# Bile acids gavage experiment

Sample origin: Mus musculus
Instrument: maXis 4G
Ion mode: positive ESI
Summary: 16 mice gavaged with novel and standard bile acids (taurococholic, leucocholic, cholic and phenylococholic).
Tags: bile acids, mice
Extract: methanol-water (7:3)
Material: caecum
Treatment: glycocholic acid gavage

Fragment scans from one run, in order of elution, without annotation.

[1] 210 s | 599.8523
<pre>
120.0806; 12
143.1172; 7
169.0974; 31
171.1111; 12
201.1229; 6
203.1381; 13
229.1171; 12
229.1521; 9
249.1609; 5
254.1857; 8
277.1522; 4
282.1791; 30
283.1822; 5
318.1822; 5
326.1696; 16
327.1773; 4
371.2276; 100
372.1906; 6
372.2274; 21
397.2071; 52
398.2087; 10
441.2651; 13
482.2951; 6
492.2899; 4
510.2906; 31
511.2884; 7
514.8026; 10
599.8546; 53
</pre>

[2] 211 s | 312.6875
<pre>
79.0605; 5
84.0464; 7
84.0840; 8
86.0976; 6
109.0807; 5
110.0700; 16
113.0739; 9
120.0810; 100
121.0837; 9
129.1357; 5
144.1162; 6
146.0591; 7
150.0947; 5
162.0913; 6
166.0674; 5
166.0857; 9
194.0936; 6
195.1154; 7
199.1096; 6
202.0934; 7
221.1029; 24
221.1348; 5
236.1606; 5
249.0971; 34
250.0882; 10
251.0868; 10
267.1091; 30
305.0876; 5
</pre>

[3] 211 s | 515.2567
<pre>
104.0540; 18
120.0801; 21
143.1179; 14
171.1129; 10
191.1155; 11
199.1798; 10
206.0992; 35
213.1597; 9
215.1393; 13
229.1534; 15
248.1545; 10
251.1196; 100
252.1232; 16
253.1177; 8
259.1632; 11
271.1391; 8
279.1131; 36
280.1165; 7
282.1429; 9
284.1959; 8
287.1610; 17
288.1288; 8
349.2044; 8
350.1505; 8
428.2441; 8
442.2753; 15
446.2600; 37
447.2614; 9
</pre>

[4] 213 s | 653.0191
<pre>
143.1178; 91
171.1124; 100
203.1012; 13
215.1368; 19
231.0953; 14
244.1634; 33
325.1887; 22
346.1544; 15
358.2027; 12
393.6900; 12
402.6970; 16
435.2390; 16
445.2410; 14
459.2361; 31
465.2054; 12
493.2025; 31
494.2056; 12
509.7668; 13
568.3447; 74
569.3488; 27
570.3482; 11
595.9858; 15
596.3188; 15
609.8009; 12
639.3802; 36
640.3779; 16
650.8442; 44
651.3478; 37
</pre>

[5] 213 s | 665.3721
<pre>
86.0986; 13
136.0776; 15
187.1444; 14
199.1789; 12
201.1224; 52
215.1332; 17
219.1326; 59
228.1344; 14
229.1151; 100
229.1556; 11
230.1185; 26
231.1168; 13
244.1239; 11
244.1646; 13
263.1368; 12
329.1729; 14
330.1658; 16
331.1664; 11
387.1831; 14
417.1774; 12
458.2548; 13
468.2457; 12
486.2531; 24
513.2822; 12
599.3452; 16
603.3043; 15
662.3611; 14
663.3346; 26
</pre>

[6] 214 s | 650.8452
<pre>
120.0789; 7
136.0783; 5
143.1187; 20
171.1120; 28
215.1389; 8
229.1535; 7
230.0764; 14
231.0950; 6
232.1371; 8
243.1339; 6
244.1647; 17
345.2196; 6
358.1526; 6
358.2042; 7
359.1172; 10
402.6984; 7
458.3082; 9
459.2389; 7
488.1591; 12
493.2036; 7
568.3392; 23
569.3501; 7
593.8292; 6
595.9833; 6
639.3774; 14
642.3376; 7
649.3011; 5
650.8484; 100
</pre>

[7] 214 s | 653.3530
<pre>
143.1164; 46
171.1126; 35
187.1072; 9
187.1438; 9
202.0830; 8
203.1005; 9
229.1508; 10
230.0747; 21
231.0981; 9
232.1374; 23
244.1659; 21
245.1102; 9
325.1852; 9
328.1784; 8
358.2075; 8
359.1162; 18
458.3058; 16
488.1630; 15
493.2034; 10
568.3452; 37
569.3488; 12
596.3194; 10
639.3817; 21
642.3347; 10
642.8367; 9
650.8460; 100
651.3481; 95
651.8476; 32
</pre>

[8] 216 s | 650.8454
<pre>
116.0727; 22
143.1160; 100
171.1119; 97
177.1139; 26
183.1503; 22
187.1377; 21
201.1248; 34
215.1368; 30
229.1131; 22
229.1548; 36
230.0739; 22
231.0987; 24
239.1100; 22
244.1654; 42
263.1352; 40
285.1780; 23
325.1864; 43
401.7106; 27
458.2556; 23
493.2037; 58
568.3397; 75
569.3510; 34
639.3865; 58
640.3824; 32
648.3091; 40
648.3534; 23
649.3134; 36
650.8446; 57
</pre>

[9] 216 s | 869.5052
<pre>
136.0766; 8
201.1179; 13
205.0873; 8
229.1470; 7
243.1357; 11
245.1847; 9
279.1598; 12
391.1996; 8
507.2751; 9
521.2972; 8
553.3196; 10
570.2863; 11
580.3553; 11
581.3428; 8
598.3652; 37
599.3533; 15
628.3248; 12
629.3264; 13
666.3453; 27
683.3796; 16
684.3571; 10
691.3202; 11
739.3644; 9
750.3095; 8
866.3895; 8
866.4374; 15
867.4119; 30
869.5088; 100
</pre>

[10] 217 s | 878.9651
<pre>
147.1130; 12
211.1406; 3
249.1592; 8
260.1977; 16
277.1509; 8
278.1559; 3
282.1767; 3
374.2051; 5
375.2246; 10
459.2948; 3
487.2885; 6
488.2961; 4
558.3322; 8
559.3441; 4
585.3609; 11
586.3674; 3
672.3806; 8
673.3930; 3
740.8940; 26
741.3965; 19
741.8970; 9
870.4506; 4
870.9630; 3
875.4470; 4
876.4303; 7
876.9235; 2
877.4284; 5
878.9680; 100
</pre>

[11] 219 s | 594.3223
<pre>
86.0980; 27
116.0736; 20
120.0792; 23
136.0757; 45
147.1125; 24
169.1315; 41
171.1137; 21
173.1279; 20
183.1468; 38
186.1243; 49
201.1224; 61
211.1402; 21
213.1227; 25
213.1595; 24
214.1153; 37
215.1373; 28
217.1363; 84
229.1143; 29
245.1304; 44
246.0835; 20
249.1569; 100
263.1350; 37
277.1190; 23
277.1530; 36
282.1822; 21
296.1947; 61
314.2054; 36
359.1692; 24
</pre>

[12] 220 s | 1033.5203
<pre>
215.1395; 7
229.1559; 6
314.1746; 5
357.2037; 4
415.2139; 8
435.1893; 100
436.1915; 19
437.1798; 5
468.2404; 6
486.2566; 14
487.2644; 6
506.2297; 43
507.2326; 18
508.2193; 5
510.2893; 4
511.2891; 4
528.2968; 23
529.2975; 8
554.3082; 4
571.3401; 11
581.3263; 14
582.3274; 6
599.3441; 88
600.3406; 16
601.3482; 9
884.4813; 5
1030.5436; 4
1033.5262; 36
</pre>

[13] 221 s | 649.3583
<pre>
143.1178; 76
159.0759; 20
169.0966; 43
169.1317; 25
171.1113; 83
187.0693; 21
197.1261; 32
201.0861; 44
201.1212; 47
215.1378; 57
228.0988; 28
239.1731; 18
258.1071; 22
268.1636; 41
284.1947; 100
285.1997; 19
357.2488; 23
371.2261; 61
375.1425; 18
387.1495; 25
471.2293; 20
494.9526; 51
495.2873; 49
529.2945; 22
561.2155; 37
584.3416; 26
643.8725; 22
647.3340; 23
</pre>

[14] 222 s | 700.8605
<pre>
136.0738; 6
187.1076; 6
193.0774; 4
211.1404; 5
215.1371; 7
219.1373; 4
228.1325; 4
229.1545; 100
230.1586; 15
243.1315; 7
249.1577; 7
270.1427; 6
277.1497; 5
316.1853; 12
356.1843; 4
469.2824; 5
471.2437; 7
472.2123; 5
568.3359; 6
584.3291; 6
698.2961; 5
</pre>

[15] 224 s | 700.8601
<pre>
171.0728; 6
173.1292; 6
182.0783; 9
187.1464; 8
189.1182; 6
201.1208; 11
211.1420; 6
213.0907; 6
215.1019; 6
215.1372; 10
228.1324; 7
229.1540; 100
230.1580; 7
233.1643; 8
247.1055; 6
249.1586; 15
272.1668; 7
277.1236; 7
277.1576; 7
279.1316; 6
298.1748; 7
302.1465; 6
303.1613; 6
316.1826; 28
358.1892; 6
443.2218; 6
470.2703; 7
699.3463; 8
</pre>

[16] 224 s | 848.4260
<pre>
116.0689; 8
187.1083; 11
215.1024; 11
263.1388; 10
328.1889; 16
329.1842; 8
378.2286; 8
429.1931; 16
433.2428; 10
443.2130; 49
444.2140; 22
487.2534; 14
490.1852; 8
514.2947; 23
542.2817; 100
543.2873; 23
617.3125; 8
660.3788; 8
716.3603; 8
792.4015; 10
827.3738; 8
827.4179; 10
844.4615; 11
845.4019; 8
845.4932; 11
846.4205; 18
846.4788; 15
848.4280; 40
</pre>

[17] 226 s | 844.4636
<pre>
136.0743; 6
175.1183; 4
183.1502; 4
201.1284; 7
211.1407; 5
215.1003; 7
215.1410; 8
228.1323; 5
229.1500; 6
243.1404; 5
244.0923; 5
244.1301; 5
244.1618; 6
263.1347; 5
300.1550; 5
325.1790; 7
339.2015; 5
344.1467; 7
359.1850; 7
387.1519; 4
425.1880; 5
429.1969; 4
443.2166; 11
523.2809; 4
524.2911; 5
542.2692; 6
616.2850; 5
844.4702; 100
</pre>

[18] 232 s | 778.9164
<pre>
86.0973; 15
175.1186; 23
201.1172; 17
203.0663; 15
229.1517; 23
288.1534; 32
288.2044; 34
298.1392; 49
316.1497; 61
367.1643; 17
385.1713; 100
386.1743; 18
403.1821; 95
416.2572; 28
477.7735; 16
480.2413; 31
487.2995; 38
488.2720; 19
498.2520; 92
499.2593; 26
516.2678; 39
567.2770; 20
585.2878; 61
600.3818; 16
603.2994; 91
604.3028; 35
777.4125; 16
778.9156; 71
</pre>

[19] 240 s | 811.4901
<pre>
86.1001; 18
141.1025; 19
173.1260; 21
199.1413; 17
207.1110; 21
215.1370; 21
229.1513; 36
235.1062; 15
242.1464; 15
245.1105; 73
270.1778; 20
314.1666; 16
326.1574; 14
327.2365; 21
341.2169; 37
355.2336; 38
356.2328; 20
358.1876; 17
383.2603; 19
426.3037; 36
454.3000; 100
455.2968; 21
486.2524; 17
539.3985; 20
567.3844; 62
568.3779; 30
585.3207; 17
811.4892; 43
</pre>

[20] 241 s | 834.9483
<pre>
86.0993; 15
175.1157; 15
187.1062; 13
199.1859; 14
227.1759; 33
229.1538; 12
288.1991; 18
301.1532; 13
342.2009; 30
401.2847; 20
429.1947; 14
456.2498; 17
471.2456; 26
472.2462; 12
529.3427; 47
530.3501; 15
542.2789; 42
571.2745; 22
628.3082; 11
670.3418; 36
702.3226; 23
723.3814; 13
741.3765; 33
742.3764; 17
756.4842; 11
832.4150; 19
833.4028; 69
834.9478; 100
</pre>

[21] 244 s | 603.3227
<pre>
86.0984; 14
120.0816; 13
166.0856; 11
173.0924; 11
173.1249; 16
199.1805; 70
200.1858; 12
201.0872; 11
201.1229; 20
215.1357; 13
227.1736; 40
229.1152; 13
229.1525; 100
243.1302; 17
244.1616; 33
245.1656; 14
249.1586; 12
263.1368; 32
277.1555; 25
295.1624; 18
301.1189; 12
323.1542; 16
328.2238; 11
341.1729; 12
342.1951; 15
357.1791; 19
470.2265; 19
471.2292; 11
</pre>

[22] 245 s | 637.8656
<pre>
86.0952; 6
136.0745; 9
171.1490; 10
199.1463; 9
199.1793; 37
200.1810; 10
201.1204; 4
213.1596; 6
227.1749; 100
228.1769; 15
229.1548; 6
263.1401; 11
312.2274; 6
326.2420; 60
327.2443; 9
362.2050; 4
397.3124; 9
425.3126; 22
426.3118; 6
489.3026; 8
490.3117; 4
588.3787; 6
</pre>

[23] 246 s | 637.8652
<pre>
86.0968; 5
136.0755; 6
171.1476; 12
175.1174; 5
199.1444; 12
199.1799; 50
200.1843; 7
213.1605; 6
227.1742; 100
228.1772; 13
263.1370; 7
303.1707; 5
312.2253; 8
326.2411; 60
327.2456; 9
344.1823; 4
362.2083; 7
376.2184; 5
390.2384; 5
397.3166; 6
404.2283; 4
425.3093; 16
425.7221; 5
426.3134; 4
475.2886; 5
489.3041; 8
588.3736; 5
590.3096; 4
</pre>

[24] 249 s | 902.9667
<pre>
173.1272; 7
185.1260; 4
187.1051; 10
211.1348; 5
215.1332; 6
226.1034; 7
229.1463; 5
233.1576; 4
244.1317; 6
263.1343; 5
287.1469; 5
319.1412; 5
331.1378; 5
352.1044; 5
357.1190; 5
357.2109; 100
358.2191; 22
406.0904; 5
414.1928; 5
440.2501; 4
470.2910; 10
484.2968; 5
537.3330; 5
565.3820; 4
644.0249; 6
899.4879; 6
900.4069; 12
901.4490; 8
</pre>

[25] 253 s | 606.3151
<pre>
86.0974; 13
120.0831; 18
136.0749; 15
171.1103; 11
182.1177; 9
186.0854; 15
186.1225; 31
187.1105; 9
205.1365; 10
206.1144; 100
207.1276; 16
214.1200; 17
215.1436; 9
231.0926; 9
234.1102; 13
235.1389; 9
236.0792; 9
236.1297; 11
263.1390; 20
277.1916; 71
278.1968; 11
293.1868; 13
328.1821; 12
375.1933; 17
440.2530; 77
441.2476; 40
458.2621; 39
459.2697; 20
</pre>

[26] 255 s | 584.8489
<pre>
86.0991; 40
120.0816; 13
157.1318; 10
175.1122; 12
187.1112; 8
199.1789; 100
201.1234; 22
227.1273; 7
227.1734; 48
229.1182; 14
229.1544; 22
230.1199; 13
233.1643; 11
244.0980; 7
261.1534; 7
263.1331; 10
302.1479; 9
325.1367; 12
328.1566; 7
342.1977; 33
343.1673; 8
428.2852; 10
439.1993; 7
443.2474; 10
456.2775; 7
582.3788; 12
583.2648; 7
583.3234; 7
</pre>

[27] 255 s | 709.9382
<pre>
141.1009; 6
180.1002; 6
185.1628; 6
186.1232; 9
200.1416; 6
205.0950; 6
213.1593; 10
214.1171; 100
215.1252; 16
228.1431; 7
229.1507; 12
244.1265; 6
244.1649; 43
265.1508; 11
299.1707; 6
299.2059; 38
303.1657; 7
304.1780; 6
325.1842; 6
327.1982; 49
328.2025; 16
357.2437; 7
366.2126; 6
406.2992; 10
470.3304; 8
546.8475; 8
569.3991; 6
708.3887; 7
</pre>

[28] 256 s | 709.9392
<pre>
86.0969; 5
186.1211; 6
212.1036; 5
214.1173; 100
215.1235; 9
244.1638; 24
245.1693; 4
299.2039; 26
300.2073; 5
327.2006; 39
328.2050; 7
357.2500; 5
546.8408; 11
547.3437; 9
623.3537; 4
709.9340; 4
</pre>

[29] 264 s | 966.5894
<pre>
147.1128; 3
244.1641; 53
245.1682; 12
296.1961; 5
357.2460; 19
358.2504; 8
385.2370; 10
470.3350; 8
495.2874; 4
496.2888; 4
513.2994; 27
514.3079; 5
570.3210; 9
571.3284; 5
591.3269; 5
592.3262; 4
593.3352; 27
594.3378; 11
627.3349; 6
708.4069; 5
726.4113; 33
727.4142; 12
728.4220; 4
839.5007; 32
840.5093; 12
841.5079; 6
964.4937; 4
966.5956; 100
</pre>

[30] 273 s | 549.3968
<pre>
109.0679; 7
110.0736; 9
120.0799; 18
121.0861; 6
136.0754; 19
159.0890; 9
162.0883; 6
174.0962; 7
175.1208; 16
177.0520; 10
183.1502; 8
189.1299; 9
227.1535; 8
236.1482; 10
245.1257; 12
246.0530; 9
272.2172; 6
293.2204; 10
302.1235; 6
323.1998; 7
343.1311; 6
367.2433; 6
409.2355; 11
433.1422; 8
468.2911; 7
531.3409; 10
547.3681; 14
549.3979; 100
</pre>

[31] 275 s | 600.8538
<pre>
86.0973; 18
141.0666; 15
143.1175; 18
147.1129; 18
187.0708; 43
242.1492; 15
244.0923; 100
245.0937; 19
263.1371; 11
270.1800; 17
278.1538; 26
286.1412; 11
311.1685; 49
312.1712; 13
313.1740; 21
329.1800; 60
330.1848; 11
339.1636; 12
355.2312; 13
357.1769; 45
358.1754; 11
383.2651; 12
391.2351; 26
400.2202; 24
410.2039; 13
428.2104; 26
541.2939; 13
547.3266; 40
</pre>

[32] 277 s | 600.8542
<pre>
86.0978; 11
141.0661; 16
143.1163; 16
147.1128; 13
159.0753; 24
171.1085; 11
187.0713; 47
242.1467; 14
244.0905; 100
258.1468; 12
263.1357; 18
270.1790; 17
278.1515; 15
311.1698; 38
313.1753; 16
329.1804; 52
330.1805; 11
341.1656; 11
355.2322; 20
357.1714; 50
383.2634; 11
391.2320; 25
400.2214; 14
410.1987; 17
428.2158; 23
541.2876; 11
547.3282; 40
548.3306; 15
</pre>

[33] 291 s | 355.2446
<pre>
105.0730; 17
117.0666; 23
119.0843; 26
121.0644; 14
131.0821; 11
145.0983; 43
147.1152; 15
149.0929; 12
157.0984; 20
159.1142; 22
161.1303; 22
166.0549; 14
169.1017; 19
171.1150; 35
172.1180; 19
173.0892; 11
184.2036; 32
188.9176; 12
193.0700; 13
200.1998; 100
202.2173; 21
204.9565; 12
213.1314; 11
214.1641; 17
237.1621; 13
238.1657; 11
292.1839; 12
355.2473; 38
</pre>

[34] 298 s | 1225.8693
<pre>
355.2606; 9
373.2715; 30
374.2748; 8
391.2816; 27
392.2847; 6
409.2925; 14
817.5806; 100
818.5841; 51
819.5874; 15
</pre>

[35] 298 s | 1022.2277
<pre>
355.2608; 31
356.2648; 10
373.2711; 100
374.2741; 28
391.2826; 67
392.2851; 16
409.2923; 19
410.2944; 6
817.5807; 46
818.5846; 25
819.5871; 7
</pre>

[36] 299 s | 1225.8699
<pre>
355.2604; 8
373.2714; 29
374.2751; 8
391.2819; 22
392.2859; 6
409.2929; 12
817.5807; 100
818.5837; 50
819.5878; 14
</pre>

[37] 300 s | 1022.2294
<pre>
355.2609; 26
356.2623; 8
373.2717; 100
374.2760; 24
391.2819; 56
392.2846; 14
393.2884; 5
409.2909; 22
817.5817; 40
818.5825; 28
819.5899; 6
</pre>

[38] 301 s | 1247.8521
<pre>
373.2708; 21
374.2740; 7
391.2841; 7
409.2933; 6
426.3173; 27
427.3197; 12
428.3255; 4
429.2549; 5
430.2680; 4
431.2760; 100
432.2795; 26
449.2816; 8
818.5804; 7
839.5703; 18
840.5685; 9
841.5678; 9
</pre>

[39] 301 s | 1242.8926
<pre>
303.1671; 4
355.2614; 24
356.2477; 4
372.2526; 5
373.2709; 36
374.2754; 13
391.2865; 28
407.2658; 7
409.2920; 15
410.2999; 5
424.3053; 6
425.1628; 5
425.3025; 5
426.3175; 100
427.2188; 5
427.2434; 7
427.3225; 22
428.3235; 7
429.2542; 12
431.2769; 53
432.2864; 6
817.5783; 12
818.5858; 6
819.5839; 5
839.5633; 8
</pre>

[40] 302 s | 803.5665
<pre>
323.2330; 7
341.2456; 100
342.2487; 24
343.2524; 4
355.2621; 19
359.2539; 57
360.2595; 13
373.2731; 14
374.2716; 5
377.2661; 6
412.3030; 6
</pre>

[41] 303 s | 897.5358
<pre>
337.2578; 5
355.2618; 48
356.2632; 21
372.2547; 5
373.2711; 100
374.2760; 34
379.2944; 7
391.2753; 7
</pre>

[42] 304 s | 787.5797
<pre>
361.2826; 56
362.2839; 12
379.2926; 100
380.2963; 26
</pre>

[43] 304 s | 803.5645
<pre>
159.0917; 5
159.1161; 5
275.1966; 4
277.2169; 6
279.2323; 7
323.2343; 5
341.2453; 100
342.2501; 25
355.2581; 14
356.2641; 4
359.2541; 54
360.2585; 6
361.2770; 6
373.2692; 17
374.2696; 4
377.2694; 7
379.2941; 12
392.2063; 5
394.2247; 4
395.2825; 4
</pre>

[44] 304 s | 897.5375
<pre>
229.1505; 6
233.1503; 5
353.2481; 5
354.2537; 5
355.2607; 73
356.2630; 15
361.2842; 12
371.2607; 8
372.2639; 8
373.1995; 5
373.2718; 100
374.2767; 23
379.2903; 11
380.2945; 5
389.2701; 7
391.2830; 8
473.2961; 12
489.3211; 8
490.3231; 5
491.3082; 41
492.3194; 9
493.3080; 7
</pre>

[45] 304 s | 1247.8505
<pre>
373.2688; 15
374.2854; 5
379.2896; 24
380.2922; 5
389.2592; 6
391.2799; 7
425.3125; 5
426.2960; 5
426.3253; 7
427.3215; 8
428.2507; 5
429.2604; 69
430.2617; 19
431.2761; 100
432.2778; 30
433.2802; 14
447.2693; 19
835.5281; 15
836.5364; 17
837.5481; 71
838.5538; 37
839.4619; 4
839.5630; 20
840.5728; 19
841.5417; 5
841.5764; 5
1188.4303; 4
</pre>

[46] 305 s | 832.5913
<pre>
335.2360; 9
353.2445; 71
354.2484; 21
355.2609; 9
371.2566; 38
372.2594; 11
373.2711; 18
389.2655; 95
390.2706; 25
391.2758; 7
407.2758; 100
408.2781; 28
424.3028; 41
425.3059; 11
426.3151; 4
429.2581; 48
430.2625; 7
447.2684; 5
</pre>

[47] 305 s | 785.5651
<pre>
361.2844; 48
362.2863; 12
379.2935; 100
380.2950; 17
</pre>

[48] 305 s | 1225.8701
<pre>
353.2456; 15
355.2596; 13
371.2564; 9
372.2537; 4
373.2696; 66
374.2718; 17
375.2721; 6
389.2661; 36
390.2686; 13
391.2802; 20
407.2761; 100
408.2797; 41
409.2847; 11
412.2999; 4
424.3093; 4
429.2672; 5
813.5473; 10
814.5595; 9
815.5639; 19
816.5618; 7
817.5782; 8
</pre>

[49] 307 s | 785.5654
<pre>
130.0565; 5
227.1696; 4
353.2416; 6
355.2740; 5
361.2827; 39
362.2856; 11
377.2246; 7
379.2156; 8
379.2487; 7
379.2914; 100
380.2354; 4
380.2982; 23
381.2529; 8
381.3048; 7
389.2699; 4
</pre>

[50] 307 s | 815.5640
<pre>
335.2338; 9
337.2512; 11
353.2448; 41
354.2494; 12
355.2605; 85
356.2643; 20
371.2558; 32
372.2609; 7
373.2707; 100
374.2746; 21
389.2660; 39
390.2688; 11
391.2809; 42
392.2837; 8
407.2760; 26
408.2780; 8
</pre>

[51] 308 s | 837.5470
<pre>
355.2610; 10
373.2714; 17
374.2745; 6
391.2821; 12
392.2864; 5
429.2585; 15
431.2742; 100
432.2771; 20
</pre>
